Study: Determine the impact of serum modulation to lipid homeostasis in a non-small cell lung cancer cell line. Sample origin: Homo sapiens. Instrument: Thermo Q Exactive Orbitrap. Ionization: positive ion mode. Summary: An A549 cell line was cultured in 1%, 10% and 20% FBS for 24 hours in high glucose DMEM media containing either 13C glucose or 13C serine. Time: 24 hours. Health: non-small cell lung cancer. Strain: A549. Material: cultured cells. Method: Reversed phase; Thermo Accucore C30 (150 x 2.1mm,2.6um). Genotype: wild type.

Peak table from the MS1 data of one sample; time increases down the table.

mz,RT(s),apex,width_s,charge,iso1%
237.109,133,1.8e5,20,-,-
313.125,133,1.6e5,20,-,-
333.130,133,1.1e5,15,-,-
279.120,133,9.6e5,20,-,-
590.228,133,5.3e5,35,-,-
253.104,133,5.2e5,20,-,-
307.151,133,4.9e5,18,-,-
265.104,133,4.7e5,18,-,-
321.130,133,4.6e5,20,-,-
409.183,133,4.6e5,22,-,-
260.149,133,4.6e5,25,-,-
273.167,133,3.9e5,18,-,-
251.125,133,3.7e5,18,-,-
286.164,133,3.2e5,25,-,-
253.141,133,2.3e5,19,-,-
283.151,133,2.2e5,8,-,-
296.066,133,2.1e5,21,-,-
422.238,133,1.9e5,31,-,-
413.178,133,1.9e5,23,-,-
215.125,133,1.9e5,20,-,-
355.136,133,1.8e5,20,-,-
263.124,133,1.7e5,20,-,-
261.130,133,1.6e5,5,-,-
210.050,133,1.5e5,15,-,-
246.133,133,1.5e5,21,-,-
264.144,133,1.5e5,22,-,-
353.099,133,1.4e5,26,-,-
349.125,133,1.4e5,16,-,-
370.222,133,1.3e5,27,-,-
241.104,133,1.3e5,9,-,-
348.165,133,1.2e5,13,-,-
476.248,133,1.1e5,13,-,-
423.162,133,1.1e5,14,-,-
330.154,133,1.1e5,14,-,-
255.084,133,1.1e5,12,-,-
339.141,134,9.0e5,19,1,13
309.130,134,8.9e5,19,1,13
267.120,134,8.0e5,20,-,-
297.130,134,7.8e5,20,-,-
262.164,134,6.2e5,28,-,-
281.135,134,5.4e5,19,-,-
395.204,134,5.3e5,23,-,-
404.227,134,4.7e5,29,-,-
248.149,134,4.5e5,25,-,-
292.175,134,4.3e5,28,-,-
277.104,134,3.7e5,18,-,-
307.115,134,3.0e5,18,-,-
269.099,134,3.0e5,18,-,-
278.159,134,2.8e5,25,-,-
244.154,134,2.8e5,24,-,-
267.131,134,2.7e5,20,-,-
311.110,134,2.6e5,19,-,-
239.089,134,2.5e5,19,-,-
467.225,134,2.5e5,24,-,-
372.201,134,2.4e5,25,-,-
363.141,134,2.3e5,19,-,-
315.180,134,2.2e5,29,-,-
511.251,134,2.2e5,21,-,-
420.222,134,2.1e5,33,-,-
279.159,134,2.1e5,35,-,-
427.193,134,2.1e5,20,-,-
425.178,134,2.1e5,19,-,-
388.196,134,2.0e5,24,-,-
393.152,134,1.9e5,18,-,-
504.280,134,1.9e5,30,-,-
479.225,134,1.6e5,19,-,-
265.143,134,1.6e5,33,-,-
293.099,134,1.6e5,19,-,-
419.203,134,1.5e5,25,-,-
509.236,134,1.5e5,15,-,-
411.162,134,1.5e5,16,-,-
493.240,134,1.4e5,25,-,-
328.175,134,1.4e5,26,-,-
353.120,134,1.4e5,15,-,-
342.191,134,1.3e5,29,-,-
469.204,134,1.3e5,18,-,-
374.180,134,1.3e5,24,-,-
501.267,134,1.3e5,16,-,-
241.107,134,1.2e5,13,-,-
277.140,134,1.1e5,4,-,-
341.120,134,1.1e5,11,-,-
387.235,134,1.1e5,13,-,-
397.183,135,7.7e5,21,1,17
283.115,135,5.7e5,20,-,-
293.135,135,5.7e5,19,-,-
288.180,135,5.6e5,28,-,-
269.136,135,5.1e5,18,-,-
343.172,135,4.9e5,19,-,-
360.201,135,4.6e5,29,-,-
413.214,135,4.1e5,26,-,-
299.146,135,3.9e5,18,-,-
265.111,135,3.9e5,31,-,-
258.170,135,3.0e5,25,-,-
381.152,135,2.9e5,19,-,-
239.127,135,2.9e5,9,-,-
369.151,135,2.7e5,20,-,-
227.128,135,2.6e5,28,-,-
234.133,135,2.0e5,24,-,-
213.112,135,1.9e5,29,-,-
362.181,135,1.8e5,26,-,-
